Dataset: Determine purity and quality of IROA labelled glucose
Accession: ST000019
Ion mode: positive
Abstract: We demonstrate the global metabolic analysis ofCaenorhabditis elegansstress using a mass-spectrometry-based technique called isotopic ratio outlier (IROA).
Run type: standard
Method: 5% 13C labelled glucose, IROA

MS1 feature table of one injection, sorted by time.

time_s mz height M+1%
255 101.072 1.3e5 -
255 117.960 2.8e5 -
255 100.040 2.7e5 -
255 136.038 2.1e5 -
255 112.076 1.4e5 -
255 171.099 1.3e5 -
256 78.055 1.4e5 -
257 135.063 1.7e5 -
257 88.024 8.6e5 -
257 181.122 1.3e5 -
258 99.014 4.2e5 -
258 108.081 1.4e5 -
258 299.126 1.4e5 -
258 95.044 1.3e5 -
258 152.115 1.4e5 -
259 114.965 1.3e5 -
260 216.100 1.9e5 -
260 176.073 1.5e5 -
260 90.055 1.4e5 -
260 140.115 1.3e5 -
260 284.153 1.6e5 -
261 88.024 8.1e5 -
261 152.016 1.5e5 -
261 253.143 1.4e5 -
261 111.522 1.8e5 -
261 196.154 1.8e5 -
261 138.136 1.6e5 -
262 151.064 2.3e5 -
262 112.076 1.3e5 -
262 712.235 1.6e5 -
262 212.111 1.3e5 -
262 148.035 1.3e5 -
262 218.139 1.3e5 -
263 221.074 1.3e5 -
263 205.090 1.4e5 -
263 164.115 1.3e5 -
263 206.139 4.2e5 -
263 228.121 1.7e5 -
263 145.059 1.4e5 -
263 128.971 1.4e5 -
264 163.097 1.6e5 -
264 151.065 1.7e5 -
264 146.981 1.3e5 -
264 519.139 1.3e5 -
264 185.984 1.3e5 -
265 249.185 1.6e5 -
265 231.975 1.5e5 -
265 105.055 1.3e5 -
265 198.001 4.0e5 -
265 133.064 2.5e5 -
265 125.964 2.2e5 -
265 262.165 1.6e5 -
265 202.988 1.6e5 -
265 206.064 1.6e5 -
265 181.122 1.3e5 -
265 88.024 6.8e5 -
265 169.159 1.5e5 -
265 218.139 1.3e5 -
266 83.038 1.4e5 -
266 115.964 6.6e5 -
266 100.040 2.2e5 -
266 210.111 2.1e5 -
266 186.076 1.4e5 -
266 197.993 1.3e5 -
266 99.014 3.9e5 -
266 94.546 1.3e5 -
267 205.090 1.3e5 -
267 88.024 7.2e5 -
267 131.974 5.2e5 -
267 128.971 1.3e5 -
268 110.522 4.2e5 -
268 163.998 2.1e5 -
268 161.003 2.7e5 -
268 100.040 2.0e5 -
268 151.076 1.6e5 -
268 113.024 1.3e5 -
269 231.975 1.4e5 -
269 100.073 1.9e5 -
269 262.165 1.4e5 -
269 136.073 1.3e5 -
269 195.123 5.4e5 -
269 217.104 4.4e5 -
269 129.979 1.5e5 -
270 83.038 1.6e5 -
270 148.035 1.3e5 -
271 100.040 2.2e5 -
271 167.143 1.4e5 -
271 94.546 1.4e5 -
271 146.981 1.3e5 -
271 137.090 1.3e5 -
271 100.086 2.5e5 -
271 151.089 1.9e5 -
271 167.055 1.5e5 -
271 114.055 1.3e5 -
271 128.071 1.3e5 -
272 179.040 1.4e5 -
272 87.005 1.9e5 -
272 151.039 1.3e5 -
272 128.971 1.3e5 -
272 99.014 5.1e5 -
